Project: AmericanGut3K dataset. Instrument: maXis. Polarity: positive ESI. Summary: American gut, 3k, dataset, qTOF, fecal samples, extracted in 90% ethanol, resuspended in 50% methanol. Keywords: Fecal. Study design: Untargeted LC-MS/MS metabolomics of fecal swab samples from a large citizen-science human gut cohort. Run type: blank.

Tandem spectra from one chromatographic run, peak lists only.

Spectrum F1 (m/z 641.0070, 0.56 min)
248.909/253 300.863/338 374.823/338 453.999/324 465.217/253 474.055/352 498.697/578 522.848/479 562.022/380 582.008/521 586.701/282 602.011/296 633.209/338 641.010/1000

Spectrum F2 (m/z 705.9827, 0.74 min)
187.022/68 385.220/72 426.964/124 510.843/75 519.239/94 562.009/68 602.020/104 626.864/81 630.780/75 635.358/78 644.010/1000 645.017/248 674.020/72 705.988/469

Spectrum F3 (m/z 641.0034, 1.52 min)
131.960/500 145.014/500 206.210/339 208.977/484 247.933/387 258.942/323 369.153/516 440.870/516 517.999/419 565.870/564 581.851/419 593.819/677 602.004/1000 620.225/355

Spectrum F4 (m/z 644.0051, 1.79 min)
205.083/282 248.983/233 327.999/282 334.958/272 419.966/272 449.897/253 461.062/233 570.765/223 598.774/291 601.968/233 602.031/592 619.894/223 641.001/1000 641.245/223

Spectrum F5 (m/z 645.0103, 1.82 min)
169.153/187 263.044/154 266.068/163 331.915/154 488.926/187 490.193/171 503.592/228 540.735/163 596.802/195 610.103/236 640.631/171 641.010/220 643.327/220 645.018/1000

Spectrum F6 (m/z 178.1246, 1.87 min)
91.054/107 117.936/49 119.049/230 132.978/78 147.075/65 150.015/69 155.973/81 178.123/1000

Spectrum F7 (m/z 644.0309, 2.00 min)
241.904/353 318.061/305 339.819/293 344.347/268 468.927/451 485.751/256 559.929/280 562.004/512 582.026/414 594.861/256 603.475/512 640.016/341 641.002/1000 641.498/280

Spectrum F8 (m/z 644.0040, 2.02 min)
217.110/361 311.958/557 399.739/508 422.842/328 431.151/311 497.843/476 518.006/672 530.967/426 561.983/410 564.675/377 601.961/426 602.015/869 603.033/426 641.002/1000

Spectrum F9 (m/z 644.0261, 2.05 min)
188.037/257 198.895/303 264.939/193 307.952/211 393.971/211 403.005/193 438.993/229 500.810/220 511.983/229 538.957/257 582.014/358 602.027/1000 640.991/202 641.497/376

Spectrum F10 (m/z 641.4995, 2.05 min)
124.075/861 242.997/556 287.796/1000 372.931/944 419.800/556 420.955/889 426.829/556 453.986/639 458.037/722 469.207/639 532.316/861 535.890/639 582.026/833 602.044/833

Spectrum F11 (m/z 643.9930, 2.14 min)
174.136/830 205.960/707 238.970/683 246.925/707 339.036/732 412.008/610 499.999/683 501.016/610 563.782/732 566.404/1000 629.730/707 640.993/756 641.017/854 641.501/683

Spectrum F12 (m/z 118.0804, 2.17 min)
76.931/1000 90.903/303

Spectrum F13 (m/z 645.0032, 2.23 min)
244.908/595 296.942/838 300.895/649 388.022/622 446.984/703 455.976/595 462.827/622 516.877/703 558.381/730 578.830/649 602.030/730 622.019/811 641.494/1000 642.002/649

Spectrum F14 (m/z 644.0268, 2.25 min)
82.023/187 212.091/252 248.196/367 308.034/173 308.923/166 372.972/201 508.753/173 540.023/194 552.783/216 579.915/230 602.019/712 603.019/194 640.996/1000 641.526/273

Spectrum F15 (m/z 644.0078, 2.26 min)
284.954/42 393.981/42 404.856/40 404.968/43 411.301/57 416.784/40 464.836/38 602.021/82 612.135/43 621.163/57 622.043/50 641.003/43 641.520/135 644.006/1000

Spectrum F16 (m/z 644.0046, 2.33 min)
273.052/255 317.957/274 430.849/330 435.084/321 483.879/236 488.222/283 497.962/245 511.877/396 602.022/462 603.026/236 623.043/264 641.010/1000 641.529/547 642.026/236

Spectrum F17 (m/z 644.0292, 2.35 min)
210.897/426 232.924/368 413.979/368 503.170/338 518.006/323 519.968/323 520.976/544 562.011/426 588.142/368 588.975/382 602.018/882 617.971/691 624.881/353 641.001/1000

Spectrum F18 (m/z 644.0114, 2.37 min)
296.935/43 312.996/37 335.998/40 348.929/40 359.943/42 409.803/37 429.801/33 479.992/40 518.039/52 537.585/42 601.986/40 602.028/173 641.011/161 644.010/1000

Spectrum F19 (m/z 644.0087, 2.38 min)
143.117/45 231.061/62 249.735/47 321.150/76 342.780/56 370.954/47 491.764/49 602.032/130 604.057/64 640.997/122 641.196/50 641.266/52 641.514/64 644.010/1000

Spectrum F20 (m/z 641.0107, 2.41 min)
194.932/354 213.921/329 309.957/342 316.045/405 416.964/468 511.431/443 541.662/405 556.971/342 564.935/583 570.589/354 582.005/380 599.958/354 602.024/544 641.002/1000

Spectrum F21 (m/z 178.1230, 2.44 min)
118.916/94 119.049/142 120.046/91 131.001/79 145.985/73 155.975/100 156.994/73 178.121/1000

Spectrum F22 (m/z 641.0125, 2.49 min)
203.001/600 244.925/460 316.911/460 360.376/780 377.060/460 395.973/540 450.294/1000 464.260/740 488.874/820 524.785/640 581.993/500 583.024/500 597.786/520 602.023/800

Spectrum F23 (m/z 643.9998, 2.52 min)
176.946/62 219.974/76 256.885/60 274.929/85 316.899/60 469.519/74 486.953/69 522.002/83 562.024/74 602.028/185 641.007/99 641.505/72 642.003/74 644.002/1000

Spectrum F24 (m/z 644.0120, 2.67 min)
276.932/79 281.144/61 282.897/63 283.267/61 296.850/61 349.977/82 551.747/68 573.534/75 582.008/93 595.486/63 602.019/79 641.005/147 641.510/135 644.013/1000

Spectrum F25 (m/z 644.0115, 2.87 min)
95.008/73 182.968/62 260.916/69 286.714/100 366.060/59 371.986/78 402.948/62 432.971/71 576.975/76 581.918/62 597.967/76 602.020/78 641.004/137 644.010/1000

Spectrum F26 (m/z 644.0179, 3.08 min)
159.003/44 159.064/62 304.922/52 318.204/52 390.899/60 393.974/52 526.436/48 534.861/48 595.118/50 598.838/52 599.216/52 640.996/131 641.506/112 644.016/1000

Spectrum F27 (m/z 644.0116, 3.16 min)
123.116/76 204.953/100 319.007/73 329.058/85 398.939/67 442.100/128 504.049/70 521.050/100 579.971/82 633.484/70 640.657/70 640.982/143 641.471/109 644.009/1000

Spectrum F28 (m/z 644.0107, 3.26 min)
83.051/88 197.130/136 211.136/99 266.906/116 268.821/99 278.875/139 376.866/95 458.355/112 470.814/95 474.800/99 531.972/95 553.799/112 602.027/201 644.013/1000

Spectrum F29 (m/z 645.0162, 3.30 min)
115.074/647 284.960/706 334.955/794 350.817/765 368.094/706 368.952/677 404.461/883 544.982/706 563.647/765 579.048/677 583.020/765 587.166/1000 640.999/677 642.011/765

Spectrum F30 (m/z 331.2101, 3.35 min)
113.095/35 123.080/47 145.106/78 153.096/44 183.140/49 211.168/47 227.196/66 243.013/37 244.957/39 277.172/56 305.858/42 313.190/47 329.193/130 331.209/1000

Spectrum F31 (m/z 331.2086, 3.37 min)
102.996/36 117.068/26 128.952/27 236.945/23 274.014/27 284.984/34 307.905/24 312.174/26 313.207/37 324.988/30 329.127/23 329.189/130 331.210/1000

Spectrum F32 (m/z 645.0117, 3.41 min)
83.050/522 141.073/565 155.004/544 348.865/500 356.125/674 392.040/630 441.541/630 442.953/522 444.248/957 548.775/565 549.351/630 592.875/544 625.122/718 645.007/1000

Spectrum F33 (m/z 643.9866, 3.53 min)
272.090/886 274.927/591 393.913/795 405.767/568 410.498/682 411.993/591 430.913/841 454.022/636 463.007/750 466.290/1000 571.488/636 596.856/591 637.981/1000 641.006/977

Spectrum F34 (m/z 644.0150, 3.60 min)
132.092/76 133.071/90 167.092/90 175.023/73 290.841/174 393.843/115 396.137/92 459.293/73 476.254/104 479.136/101 504.976/76 527.773/70 641.000/76 644.009/1000

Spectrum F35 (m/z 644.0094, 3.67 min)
101.060/82 149.099/92 195.119/85 233.033/109 242.882/116 257.176/92 267.939/85 311.897/112 469.086/116 501.972/82 538.846/82 581.929/95 641.459/92 644.008/1000

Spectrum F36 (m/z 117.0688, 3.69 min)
76.928/192 85.080/205 115.052/356 117.069/1000

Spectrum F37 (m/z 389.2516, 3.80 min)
114.136/69 137.097/80 138.983/72 184.134/93 235.021/61 255.068/51 281.725/66 286.882/51 313.210/51 322.905/93 327.207/64 331.952/64 387.227/197 389.249/1000

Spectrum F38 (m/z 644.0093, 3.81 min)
133.102/92 179.103/92 181.104/95 187.962/105 193.045/109 216.870/109 271.058/112 371.186/118 525.673/112 562.006/92 602.064/112 641.004/99 641.513/92 644.007/1000

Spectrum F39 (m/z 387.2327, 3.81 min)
131.995/121 197.148/132 220.940/95 266.837/84 368.868/116 384.966/132 387.235/1000

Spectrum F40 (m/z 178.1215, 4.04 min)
119.050/233 119.084/52 149.009/78 150.014/97 161.093/84 178.124/1000

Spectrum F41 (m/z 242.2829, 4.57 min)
87.045/95 109.101/82 113.137/105 121.097/95 133.100/75 139.036/114 146.980/62 148.903/52 207.995/85 242.286/1000

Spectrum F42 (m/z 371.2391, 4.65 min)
137.133/83 222.162/125 231.113/74 232.114/95 250.935/148 280.226/74 283.120/77 315.867/71 329.014/80 339.744/116 349.007/151 355.164/80 357.987/86 371.239/1000

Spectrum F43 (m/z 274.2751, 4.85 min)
159.079/49 184.071/53 235.049/80 257.260/37 274.273/1000

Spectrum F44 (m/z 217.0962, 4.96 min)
133.925/600 172.981/457 181.157/686 189.959/1000

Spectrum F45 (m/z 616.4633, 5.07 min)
212.915/694 245.941/826 246.924/729 247.935/861 265.948/778 269.942/611 290.931/611 331.954/528 351.960/826 393.975/590 413.983/556 475.994/1000 558.020/674 616.472/778

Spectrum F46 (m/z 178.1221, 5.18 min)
91.053/113 120.028/102 120.053/100 127.998/52 129.950/84 178.125/1000

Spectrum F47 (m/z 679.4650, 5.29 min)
80.949/61 123.120/73 125.056/70 190.966/75 233.171/70 396.304/80 402.239/90 454.187/92 462.744/63 466.737/65 498.958/136 601.022/65 623.129/61 679.461/1000

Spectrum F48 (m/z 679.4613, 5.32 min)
105.067/27 148.116/37 154.982/28 254.873/38 273.017/27 273.149/28 282.971/25 345.196/32 348.216/61 419.251/35 420.772/28 548.132/28 677.450/39 679.466/1000

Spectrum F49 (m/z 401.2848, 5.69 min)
108.956/62 124.992/76 131.088/59 295.370/66 306.321/62 356.988/85 366.996/76 370.001/64 377.011/71 378.000/76 386.988/66 399.161/66 399.273/173 401.288/1000

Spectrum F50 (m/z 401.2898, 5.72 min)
115.959/124 125.026/58 136.027/52 154.046/62 205.163/66 221.149/105 228.075/56 285.149/58 336.846/56 367.994/92 368.456/52 378.007/107 399.239/66 401.290/1000

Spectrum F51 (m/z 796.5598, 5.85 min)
81.032/78 176.126/97 183.078/51 187.109/53 227.135/53 229.163/89 288.131/59 294.845/49 397.127/70 399.250/68 715.376/59 736.440/59 794.521/116 796.551/1000

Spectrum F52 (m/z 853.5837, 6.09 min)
240.138/82 291.010/102 315.210/82 333.213/85 419.265/110 485.173/107 570.679/80 634.569/80 662.351/99 693.406/88 694.471/104 719.629/96 850.969/88 853.593/1000

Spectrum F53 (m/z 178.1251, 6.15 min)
91.053/77 118.919/89 119.050/133 124.005/65 164.097/77 178.123/1000

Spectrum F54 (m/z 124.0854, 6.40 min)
121.028/104 122.024/46 124.086/1000

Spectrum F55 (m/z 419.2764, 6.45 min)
94.063/138 120.972/99 128.955/102 219.176/102 336.186/105 339.242/56 351.990/66 357.149/53 369.246/79 371.102/56 406.285/72 417.205/82 417.380/86 419.274/1000

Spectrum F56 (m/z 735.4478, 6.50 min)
87.044/97 183.066/75 184.080/111 205.020/78 314.272/83 347.134/94 398.828/83 553.546/81 582.274/81 646.037/72 713.890/72 721.168/72 732.535/75 735.450/1000

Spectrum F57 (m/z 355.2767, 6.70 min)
77.000/118 99.061/134 107.054/101 127.089/65 166.906/75 186.090/72 331.302/52 332.235/82 332.301/78 333.301/114 350.313/56 353.273/124 355.281/1000

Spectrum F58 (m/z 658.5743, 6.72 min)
119.084/673 199.180/596 212.140/635 242.281/616 261.172/577 267.192/616 275.118/692 284.268/596 343.298/673 582.396/673 618.959/692 638.551/769 640.583/635 656.564/1000

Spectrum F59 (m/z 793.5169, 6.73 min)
133.084/643 164.938/833 176.131/667 204.139/833 232.126/905 379.297/619 418.241/619 530.674/595 670.543/595 699.962/976 747.487/1000 749.506/643 772.989/595 774.994/1000

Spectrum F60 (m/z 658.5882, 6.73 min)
90.060/444 102.054/476 135.117/413 175.147/476 181.156/413 197.145/1000 303.270/698 318.281/428 338.304/873 379.311/428 563.526/508 640.546/428 641.579/444 656.554/825
